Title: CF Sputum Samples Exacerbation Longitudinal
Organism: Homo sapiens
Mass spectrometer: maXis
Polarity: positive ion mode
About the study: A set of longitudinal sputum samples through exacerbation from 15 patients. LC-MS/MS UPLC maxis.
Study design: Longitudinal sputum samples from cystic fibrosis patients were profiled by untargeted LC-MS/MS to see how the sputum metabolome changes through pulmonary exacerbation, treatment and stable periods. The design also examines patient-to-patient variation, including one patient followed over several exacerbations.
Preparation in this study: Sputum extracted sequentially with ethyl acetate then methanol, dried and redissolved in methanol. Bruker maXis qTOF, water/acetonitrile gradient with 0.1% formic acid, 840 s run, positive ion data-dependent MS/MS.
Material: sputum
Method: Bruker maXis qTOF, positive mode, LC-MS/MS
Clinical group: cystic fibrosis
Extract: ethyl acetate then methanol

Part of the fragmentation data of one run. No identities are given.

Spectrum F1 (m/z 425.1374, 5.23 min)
179.1194 50
222.9111 55
230.9341 51
260.8358 53
272.1248 47
288.8925 56
294.8631 59
299.9047 50
312.8453 43
313.2150 100
327.8874 61
331.2149 44
332.8940 45
334.4062 49
335.3604 51
335.8891 53
343.3896 62
368.8416 50

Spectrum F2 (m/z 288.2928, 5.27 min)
106.0847 100
107.0874 55
109.0529 46
116.0707 44
162.9325 52
172.9566 49
183.0644 46
184.9190 78
194.9124 50
197.8800 50
200.9264 50
212.9234 68
221.9293 59
227.8985 55
228.8941 46
230.9401 63
239.9410 49
267.9160 57

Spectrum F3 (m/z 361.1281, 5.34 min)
136.0773 50
158.9755 34
174.0901 63
196.1057 100
200.1091 40
203.0893 35
203.1055 35
251.9926 35
256.0026 83
269.1422 40
280.8445 41
290.9066 39
291.9280 36
302.8924 45
320.8970 61
321.8753 35
325.1004 54
348.1821 39

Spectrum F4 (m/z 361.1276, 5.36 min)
169.0891 29
196.1065 40
200.1035 40
232.8950 29
256.0040 100
257.1400 34
257.9985 43
280.9345 33
281.9027 34
291.8994 28
300.9056 41
302.8976 32
308.9217 32
311.8850 33
320.8996 42
322.1610 29
338.9198 56
356.9187 36

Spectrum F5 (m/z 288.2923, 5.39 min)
102.0923 27
106.0838 37
154.9815 29
170.9679 23
173.8975 25
187.9707 32
217.9095 25
219.0862 23
221.9337 22
222.9087 23
230.9371 42
236.9489 28
242.9357 27
246.9474 30
257.9414 30
261.9221 24
270.2811 36
288.2929 100

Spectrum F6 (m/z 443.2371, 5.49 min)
197.0829 10
214.9232 10
250.9322 11
290.8986 10
296.8691 10
299.3638 13
301.9036 11
302.9072 10
318.8617 16
323.8493 10
344.9440 15
345.8798 12
366.3918 11
372.3549 11
377.0935 10
378.3932 10
378.9198 10
443.2351 100

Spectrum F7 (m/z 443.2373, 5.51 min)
214.9261 20
304.3360 24
311.1053 18
312.8347 17
312.8735 18
321.8182 18
331.1497 24
334.3990 20
351.8795 19
352.3463 22
366.1595 18
367.8623 22
368.8531 23
369.3807 23
387.1813 17
389.8606 21
421.8616 23
443.2343 100

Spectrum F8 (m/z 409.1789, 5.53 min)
204.0871 9
224.1138 8
268.1766 9
290.9121 7
295.9953 9
309.6957 7
319.1923 9
319.3879 8
320.2136 9
329.8905 9
334.8662 14
341.8645 9
352.8755 17
354.8725 7
368.8856 10
370.8875 13
393.1171 8
409.1805 100

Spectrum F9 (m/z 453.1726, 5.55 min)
122.0354 71
148.9975 61
248.9405 50
287.1126 47
314.8585 58
327.9487 55
340.3905 51
352.8925 52
370.8909 100
373.9003 48
382.8856 79
387.8590 53
399.1578 55
411.1391 51
412.8691 64
414.2765 69
424.8263 59
436.9261 53

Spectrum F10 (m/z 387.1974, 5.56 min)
129.0727 31
175.0177 100
193.0221 30
234.8642 32
239.9360 35
247.8082 36
270.9279 37
275.0711 31
283.8944 31
290.8986 35
295.7899 30
310.9209 45
320.8763 36
326.8647 35
331.1455 34
332.9884 35
351.8683 35
359.8726 33

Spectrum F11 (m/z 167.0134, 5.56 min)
96.0538 29
97.9559 47
100.9540 20
121.0306 100
122.0310 33
126.0249 39
134.9814 22
138.9601 51
145.9667 53
145.9883 35
149.0631 30
152.9491 39
154.9567 43

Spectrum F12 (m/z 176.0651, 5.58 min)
115.9699 19
116.9336 43
121.0290 100
125.9892 21
134.9447 19
137.9550 14
138.0929 19
138.9538 17
140.9622 29
149.0620 17
152.9540 14
156.9726 15
158.9685 24
162.0091 16
163.9706 21
170.0973 16
170.9627 20
172.9644 16

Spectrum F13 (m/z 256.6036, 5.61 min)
107.0882 70
110.9801 47
119.0839 32
127.0121 36
135.0829 100
136.0852 23
140.9885 27
158.9761 26
173.0168 25
193.0912 25
194.9140 34
209.9687 27
214.9164 34
217.9271 25
232.9679 25
234.9465 31
239.9484 26
251.0614 23

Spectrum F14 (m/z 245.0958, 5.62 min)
97.9920 26
98.9754 46
105.0297 26
107.0871 60
110.9758 54
135.0818 100
140.9879 26
142.0439 25
148.0515 25
149.0169 26
149.0533 27
158.9984 38
160.9924 26
164.9226 25
167.0070 25
181.0708 25
209.0458 36
230.9394 30

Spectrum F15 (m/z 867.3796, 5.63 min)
437.1965 5
453.1726 100
454.1761 23
455.1724 14

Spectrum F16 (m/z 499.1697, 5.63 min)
124.9920 46
185.0116 54
186.0232 17
213.0105 16
233.0540 25
234.9588 18
235.0137 19
283.0400 17
319.0927 17
325.0466 17
360.3333 18
364.3034 17
365.0989 29
408.8703 19
437.1971 100
438.2095 53
471.1754 26
499.1670 33

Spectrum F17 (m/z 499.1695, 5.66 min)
86.9138 22
137.0192 21
174.0287 18
185.0164 19
186.9924 24
187.0550 19
227.1001 18
251.0597 27
275.0637 21
277.0846 29
337.0902 26
339.4108 20
386.9150 22
392.8291 19
437.1996 100
438.2024 40
439.1990 41
464.8308 19

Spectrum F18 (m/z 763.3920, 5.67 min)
101.0720 35
151.0329 34
184.0786 100
187.1445 58
215.1455 85
219.1481 41
242.1515 39
270.1488 34
344.2104 38
378.2228 36
527.7480 36
606.8766 38
630.9581 38
648.2570 42
660.8896 34
704.2431 34
726.7072 37
760.5932 71

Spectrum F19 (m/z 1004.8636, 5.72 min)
136.0727 62
283.1254 55
295.1126 40
395.1875 43
415.1685 47
416.1826 36
513.2550 53
514.2384 57
575.8089 55
626.3224 40
852.1311 37
856.6686 28
857.1114 55
912.2267 49
943.8004 28
943.9999 100
944.9951 66
1001.6627 54

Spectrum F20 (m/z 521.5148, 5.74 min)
164.0123 51
339.3962 55
369.8666 52
374.8823 54
379.0244 55
395.4764 50
430.9975 57
433.8945 50
438.8293 49
442.4861 100
443.9932 48
451.5010 54
451.8528 48
480.4796 57
489.4957 49
498.4867 79
502.7899 50
514.8163 50

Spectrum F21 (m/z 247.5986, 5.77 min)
98.9769 22
107.0861 45
110.9788 29
112.9931 30
115.0032 22
135.0807 100
140.9893 41
149.0558 27
154.9146 24
162.0243 23
166.9376 32
173.9369 24
182.9321 23
183.9352 22
184.9515 26
186.9707 23
203.0408 22
231.9365 25

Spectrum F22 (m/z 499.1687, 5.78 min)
136.9885 53
144.0900 48
164.9993 51
185.0148 95
186.0198 49
203.0200 48
265.0690 54
274.1477 52
276.0589 50
277.0714 47
304.9230 49
307.0861 68
319.0851 90
325.8976 48
338.0995 93
365.0983 100
370.8722 68
453.1535 48

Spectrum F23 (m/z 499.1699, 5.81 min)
110.9739 48
140.9972 32
170.9965 35
185.0131 53
189.0063 39
201.0082 32
233.0508 56
248.0966 33
251.0652 43
277.0750 41
289.0765 64
307.0831 50
337.0981 78
365.0992 44
385.3546 38
437.2008 100
453.1544 34
471.1718 56

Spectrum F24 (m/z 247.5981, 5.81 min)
96.0226 19
98.9774 26
105.0709 16
107.0861 100
110.9765 19
112.9943 19
114.0324 19
124.9934 19
134.0342 17
135.0820 95
136.0861 28
136.9906 29
142.0471 32
143.0017 22
169.0543 46
181.0701 19
185.0151 16
209.0489 20

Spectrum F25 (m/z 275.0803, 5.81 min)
98.9747 52
107.0863 90
110.9765 33
117.0182 35
135.0805 100
143.0397 39
152.9557 51
155.0063 52
160.0481 53
161.9129 33
162.9579 36
169.0519 84
186.9285 49
230.9623 33
239.9422 34
249.0285 35
250.9456 34
267.9225 40

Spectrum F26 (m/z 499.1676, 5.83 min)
173.0116 37
232.0787 27
235.0625 52
253.0820 26
277.0730 35
289.0724 30
319.0851 53
324.9964 35
337.0970 32
338.0958 35
365.8739 28
386.3867 27
408.0417 25
432.8639 25
437.1959 98
438.2000 33
453.1643 100
466.8196 26

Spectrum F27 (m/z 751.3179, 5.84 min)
104.1118 22
124.9971 18
215.1450 21
228.1029 19
270.9803 17
337.1088 100
338.1162 31
437.1957 69
437.3963 20
438.1971 21
453.9239 19
521.1394 19
542.5261 18
548.9047 20
554.3128 21
591.7186 20
604.5011 20
622.7911 18

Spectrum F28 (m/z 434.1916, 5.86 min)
119.0871 19
135.0799 12
136.0286 9
153.0334 11
162.0243 9
166.0397 100
175.0428 23
184.0540 11
230.9371 10
233.0780 68
234.0810 15
294.8982 20
295.9577 10
303.1230 58
312.9685 11
411.6760 9
431.2950 14
432.3080 12

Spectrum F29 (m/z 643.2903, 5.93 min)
107.9686 27
134.9999 24
166.0363 22
195.0625 23
199.1474 21
265.0105 19
283.0198 100
342.2215 25
342.9067 21
361.2813 34
402.2772 19
422.7941 26
470.7537 31
500.0314 23
504.3620 31
532.0314 33
553.8865 27
643.2899 62

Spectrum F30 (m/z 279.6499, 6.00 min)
112.9915 88
124.9988 28
136.9331 33
138.1725 24
139.9985 22
149.0321 23
158.9359 25
172.9461 22
180.9603 33
181.0288 44
184.0749 100
193.0802 26
198.9645 25
236.9122 22
240.1018 52
241.0997 22
250.1277 31
266.8941 23

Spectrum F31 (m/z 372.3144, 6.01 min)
134.9999 44
233.9136 40
243.8702 44
262.9002 45
267.8476 43
274.8500 39
281.9027 38
297.8987 38
302.8657 43
310.9052 42
316.8499 47
316.8853 48
318.8830 48
324.8708 53
325.1698 40
329.8912 100
336.8783 43
339.3962 49

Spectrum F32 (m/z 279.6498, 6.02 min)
104.1071 57
112.9909 39
125.0028 45
131.0268 43
149.0145 43
152.9521 45
162.9488 57
181.0267 39
184.0749 85
193.9107 46
198.9509 53
210.8983 54
212.9147 48
215.8900 41
220.9253 58
221.1147 50
240.1021 100
257.9414 45

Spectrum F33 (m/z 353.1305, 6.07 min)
162.0877 39
162.1181 40
169.0800 79
174.0909 49
189.1376 39
197.1137 41
199.0660 39
203.0942 49
217.1346 41
256.0051 100
258.0052 51
261.9298 56
264.0923 45
271.9284 42
290.9121 53
294.9069 53
312.9077 39
326.1042 47

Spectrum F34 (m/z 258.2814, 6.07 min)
107.0895 25
124.9748 26
169.0451 25
182.9379 29
191.9397 28
198.9195 24
200.9287 54
210.9532 35
217.9408 25
218.9399 51
222.9384 29
233.9158 25
234.9445 55
236.9498 100
238.9413 27
239.9391 31
249.1007 29
254.9579 44

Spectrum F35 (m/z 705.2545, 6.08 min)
104.1057 21
184.0741 81
184.0999 21
229.9794 29
367.0854 21
376.1781 26
392.1746 20
392.2056 33
437.1987 100
438.1927 25
451.3284 27
470.3091 21
488.4307 25
572.2518 30
582.8409 30
596.7849 26
644.0378 23
686.7187 23

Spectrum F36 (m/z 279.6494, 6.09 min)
104.1066 72
112.9898 42
125.0012 40
131.0055 23
136.9343 19
158.0403 16
162.9479 42
166.0636 18
180.9565 27
181.0255 30
184.0741 100
192.9581 15
210.9716 42
217.9271 15
226.0224 22
228.9777 26
236.9826 22
240.1032 45

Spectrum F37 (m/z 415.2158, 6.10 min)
105.0725 26
109.1028 28
119.0881 100
133.0661 43
150.1273 71
165.0376 34
184.0740 32
277.0850 26
301.2054 26
312.9157 26
319.3808 26
320.3988 27
320.8942 33
329.2221 29
337.2022 29
340.8717 32
346.3797 30
359.1141 30

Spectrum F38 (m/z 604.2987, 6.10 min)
104.1079 43
225.0174 40
301.1571 45
337.0975 57
337.1231 43
404.8599 40
418.4471 58
422.8678 47
449.7696 40
452.2887 40
458.2166 48
469.8085 69
491.2056 51
499.2307 74
502.2707 61
516.7146 66
524.7576 44
558.2986 100

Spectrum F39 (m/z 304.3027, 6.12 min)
91.0537 100
91.0702 50
104.1219 75
115.0694 46
133.9844 42
134.9405 47
184.0729 44
212.2407 90
213.2401 43
225.9289 61
228.0789 53
242.9170 42
252.9509 48
260.9130 57
261.9201 44
280.9412 45
290.9427 54
299.9047 53

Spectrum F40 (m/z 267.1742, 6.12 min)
84.9618 12
98.9852 100
118.9248 19
134.9375 13
152.9540 13
154.9443 17
155.0509 14
176.0457 15
185.9081 19
188.9160 14
210.9532 18
210.9792 14
215.9163 22
217.1669 12
225.0533 14
236.9581 15
244.9312 14
245.9352 16

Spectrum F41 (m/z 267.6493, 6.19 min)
118.9188 50
124.9983 46
134.9439 31
136.9317 100
138.9338 29
151.1013 29
152.9540 27
155.1575 32
162.9486 44
167.0456 29
172.9525 32
174.9462 41
184.0741 76
185.9000 27
192.9591 39
197.9836 49
210.9692 100
240.1009 30

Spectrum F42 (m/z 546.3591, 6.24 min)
111.1139 21
120.9649 19
135.0045 18
184.0755 100
185.0770 20
207.9998 34
209.0037 21
339.2941 48
363.2915 27
365.1662 23
401.8781 22
417.8448 23
433.8406 20
438.2166 19
440.8411 19
442.1792 20
472.8589 21
480.2578 19

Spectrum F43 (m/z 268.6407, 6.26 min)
98.9885 29
104.1042 34
112.0178 28
112.9911 49
116.9321 28
130.9986 28
139.0293 35
141.0294 35
152.0373 34
154.9468 26
166.9376 26
171.0356 26
184.0721 100
197.1276 31
221.8492 29
224.0989 26
228.9826 37
239.0921 27

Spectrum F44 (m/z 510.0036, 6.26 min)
184.0765 100
265.2547 46
269.9787 37
337.2072 38
337.2893 37
353.6551 40
370.8886 46
384.8391 38
388.8949 39
402.8003 42
411.8658 44
426.8386 38
431.8738 41
448.8626 38
464.0674 38
475.2249 41
478.7631 40
508.3233 41

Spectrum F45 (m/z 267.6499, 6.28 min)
104.1088 86
112.9921 53
130.0332 32
135.9265 31
136.9305 53
139.0277 60
148.0201 34
162.9480 62
180.9583 40
181.0264 59
184.0761 100
185.0722 33
192.9574 43
210.9705 54
224.1108 34
238.9137 33
243.9293 55
253.9424 33

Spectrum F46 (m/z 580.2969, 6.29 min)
104.1081 100
105.1092 41
228.9875 26
282.8559 26
387.4750 31
449.2029 34
458.7194 28
475.2090 34
478.2664 77
479.2701 36
482.7208 30
483.7664 27
484.8044 33
491.1861 36
497.1962 55
497.2804 27
522.7216 27
534.2931 79

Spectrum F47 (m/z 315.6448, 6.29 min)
95.0907 68
158.0385 69
184.0724 65
188.9078 57
196.9321 58
203.9222 63
208.9462 72
212.9496 94
226.9052 65
246.1349 56
248.9468 67
252.9555 65
261.9052 57
262.8960 62
268.1766 65
276.1383 64
295.2031 70
312.0352 100

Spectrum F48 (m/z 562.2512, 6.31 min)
104.1101 14
219.0185 15
321.2080 14
339.2275 18
359.2197 14
394.8790 14
454.8233 14
457.2090 47
458.2070 19
465.0368 14
475.2163 100
476.2173 34
492.5121 14
493.2332 14
502.2992 18
505.6679 16
510.2835 14
545.9758 16

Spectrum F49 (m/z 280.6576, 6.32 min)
104.1066 33
111.1181 17
112.9930 35
118.9202 32
125.0008 42
125.9974 18
136.9332 100
154.9436 64
184.0754 95
192.9614 50
196.9544 27
210.9703 36
212.9894 22
228.9795 53
240.1024 89
244.0257 18
246.9900 21
260.1227 37

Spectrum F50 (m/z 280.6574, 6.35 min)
104.1086 23
112.9926 21
118.9220 14
125.0014 40
136.9315 100
140.9278 12
154.9440 42
162.9508 18
166.0659 18
172.9521 17
181.0255 38
184.0748 46
192.9579 33
194.9708 14
210.9709 34
228.9790 34
240.0987 41
246.9934 13

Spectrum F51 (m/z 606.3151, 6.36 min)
104.1070 100
112.9973 45
136.0518 49
184.0729 43
240.1052 71
287.0418 40
321.1366 45
339.2202 43
401.1842 46
422.8759 41
471.8166 40
475.2196 75
491.6821 41
504.2925 76
508.8459 40
518.4487 45
524.2790 40
560.3061 77

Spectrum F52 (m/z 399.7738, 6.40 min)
294.8802 56
311.2001 60
321.2181 100
330.8962 54
335.0799 51
336.8893 51
338.8993 98
339.2195 99
339.2679 63
339.8730 70
340.8680 73
341.0701 63
341.3900 70
354.9100 53
357.2290 62
358.9633 57
366.8643 59
397.2959 65

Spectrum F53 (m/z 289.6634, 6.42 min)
103.0908 19
104.1043 35
107.0874 20
112.9908 30
162.9443 34
167.0468 35
184.0733 100
192.9596 51
210.9708 18
214.9465 18
222.9295 18
229.9250 18
231.9310 19
240.0366 28
240.1033 30
244.0630 21
248.8620 18
256.0033 18

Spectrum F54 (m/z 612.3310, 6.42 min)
104.1070 97
203.0126 14
264.0535 28
289.0651 13
424.8837 12
457.7396 11
463.2531 14
475.2032 10
485.2688 100
486.2717 49
505.3771 13
508.7786 13
510.8817 10
512.2764 10
544.3471 42
545.3419 19
546.3479 19
568.7863 11

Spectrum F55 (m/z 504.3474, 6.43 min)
104.1054 29
119.0832 13
161.1440 17
242.9884 12
313.2608 13
354.2729 14
389.3185 14
392.8607 13
395.8564 14
401.2385 16
403.1998 18
412.8640 13
416.8609 13
425.2366 15
445.2765 100
446.2781 16
459.2568 16
470.6587 13

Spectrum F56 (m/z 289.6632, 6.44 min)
104.1071 79
112.9920 85
135.0045 55
136.9317 46
156.9974 52
184.0742 100
196.9293 52
198.9738 71
202.9372 47
222.0182 48
230.9400 52
232.9314 90
234.9466 47
239.9263 61
244.0257 87
247.2540 53
262.1585 47
272.9791 52

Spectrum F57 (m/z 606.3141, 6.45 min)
104.1079 100
224.1704 18
242.9853 19
251.1277 17
270.0278 21
301.2124 16
361.2784 18
446.2480 16
462.7820 19
472.1668 21
475.2187 17
483.7971 17
491.2012 17
501.2280 18
504.2789 19
560.3032 63
562.3049 24
603.4495 21

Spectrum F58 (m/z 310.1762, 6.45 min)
104.1074 100
165.0504 51
182.9002 52
184.0737 82
192.9594 54
198.9697 55
215.9397 57
228.9363 91
232.9375 51
252.9064 60
252.9824 66
260.9209 53
263.8821 73
270.9251 57
272.9027 55
285.0995 57
288.9238 74
288.9839 70

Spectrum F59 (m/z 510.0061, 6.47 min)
184.0736 77
194.9930 46
288.9246 40
336.2868 53
339.2981 100
340.2914 55
344.7001 53
352.8546 47
372.8773 42
374.0157 46
390.9105 47
465.3759 42
466.8239 42
485.2690 44
492.3410 54
496.2425 50
507.3521 56
508.2747 45

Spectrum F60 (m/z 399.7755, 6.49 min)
249.1321 36
262.9357 38
265.1250 37
282.8927 43
283.2723 40
295.1944 43
296.2008 72
301.9243 37
306.8723 38
313.2075 78
314.8939 36
318.8972 43
339.2221 89
340.2315 100
351.8609 37
357.2318 59
359.8537 39
360.8964 39

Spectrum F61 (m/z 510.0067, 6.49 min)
179.0662 55
184.0758 100
288.9162 69
294.0093 62
339.2943 58
353.6813 53
366.3181 76
370.7705 53
372.8759 62
388.8888 55
392.8560 52
398.8318 53
405.0201 57
418.9276 75
446.8623 61
464.3503 55
502.8792 53
507.1305 66

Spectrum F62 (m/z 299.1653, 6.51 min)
112.9920 42
158.9272 75
181.8976 51
186.2230 52
186.9217 85
189.0747 48
194.9347 51
198.9453 56
204.9380 44
214.9144 60
216.9001 58
222.9295 52
224.8921 42
228.9333 50
230.9328 100
240.8988 48
253.9202 44
255.9826 47

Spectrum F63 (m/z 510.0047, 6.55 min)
104.1079 92
184.0743 32
185.0814 21
333.6570 26
336.8991 20
339.3155 23
367.2861 43
370.9084 25
383.8325 25
411.9183 21
424.8878 22
425.8565 21
429.3463 22
448.8542 24
467.8263 30
469.2824 20
506.6978 29
508.3843 100

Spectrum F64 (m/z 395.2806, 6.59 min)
157.1121 9
161.1338 10
198.9677 9
199.0155 10
260.9033 12
272.9167 11
290.8952 10
292.9081 11
293.8899 10
294.8802 9
295.2015 9
302.8899 10
330.9288 10
335.0690 12
335.3823 13
362.3725 9
372.8850 9
395.2802 100

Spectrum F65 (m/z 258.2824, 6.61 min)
60.0131 33
110.0716 32
159.9310 35
161.0126 28
176.9499 36
176.9790 34
180.8978 30
198.9185 66
200.9243 56
204.9124 34
206.9144 30
212.9234 36
218.9374 41
236.9503 100
248.9311 28
252.9509 90
253.9571 58
254.9573 32

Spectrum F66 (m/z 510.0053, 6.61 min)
166.0887 26
175.9717 25
309.9094 25
339.2937 23
341.7651 30
354.9287 23
388.8955 46
403.8554 22
408.2950 28
411.8294 26
428.8970 24
443.2094 22
445.1640 22
466.8469 22
473.7466 22
503.8972 32
507.3746 35
508.3748 100

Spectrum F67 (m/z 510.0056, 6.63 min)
129.0524 39
184.0726 42
234.0841 38
300.1701 34
359.8763 37
367.1274 43
370.8878 36
386.3437 36
412.8398 36
432.8652 36
446.0294 35
446.8620 34
464.8195 34
469.8862 38
481.2352 35
486.7476 38
492.8302 47
508.3889 100

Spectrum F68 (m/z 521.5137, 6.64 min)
288.3009 71
298.9198 52
313.2890 48
315.1941 65
342.1295 56
410.8284 54
424.4736 61
426.8592 48
436.0155 57
438.7876 48
443.8422 51
447.8638 53
451.4818 61
473.1879 47
476.2449 55
478.3363 47
507.4960 48
518.8566 100

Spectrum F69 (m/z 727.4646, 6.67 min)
179.0875 21
188.1072 20
220.2100 14
277.1347 17
338.2788 18
363.3012 14
506.3036 26
525.1771 20
534.2970 17
568.8338 14
580.3115 15
584.7307 16
591.7344 14
597.2274 20
602.1937 18
666.4627 15
703.1872 16
727.4673 100

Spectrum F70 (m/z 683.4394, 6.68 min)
104.1057 8
184.0729 12
283.1103 9
391.1624 8
426.8839 12
442.8365 8
469.2608 10
486.8266 10
496.8234 8
543.2727 8
551.7901 12
575.1644 8
599.7787 10
639.2902 10
640.3176 8
642.8313 11
680.4122 8
683.4388 100

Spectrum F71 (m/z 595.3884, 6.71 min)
184.0729 9
260.2094 7
265.9715 7
301.1191 8
310.8701 9
340.0931 7
340.8643 7
365.2080 7
399.2651 7
414.8519 7
435.0851 8
489.7731 8
505.2429 7
520.0132 7
526.3019 7
553.2918 7
574.4915 7
595.3882 100

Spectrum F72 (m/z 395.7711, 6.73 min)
109.1277 52
135.0809 59
145.0424 75
212.9176 57
213.9265 54
264.1408 63
313.2054 60
316.8747 58
322.3932 66
330.9236 100
335.3750 54
337.8726 56
344.9292 59
349.2311 60
350.2520 61
378.9121 57
393.2074 55
393.2697 58

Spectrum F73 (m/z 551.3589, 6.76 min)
202.0196 4
207.9946 4
288.9162 5
323.2085 5
334.3262 5
345.2065 5
364.2920 5
364.9570 6
365.3259 5
387.8708 5
410.1591 5
457.3011 5
462.2970 6
499.5687 7
508.8504 4
528.8046 4
548.3453 6
551.3611 100

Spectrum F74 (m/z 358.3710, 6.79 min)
102.0970 8
106.0872 19
136.9330 8
188.9707 7
230.9280 8
233.0894 7
242.1886 7
270.9213 9
276.9127 7
290.8978 9
296.3344 7
299.8943 7
306.9106 8
315.3390 8
336.8856 8
340.3587 25
341.3589 18
358.3722 100
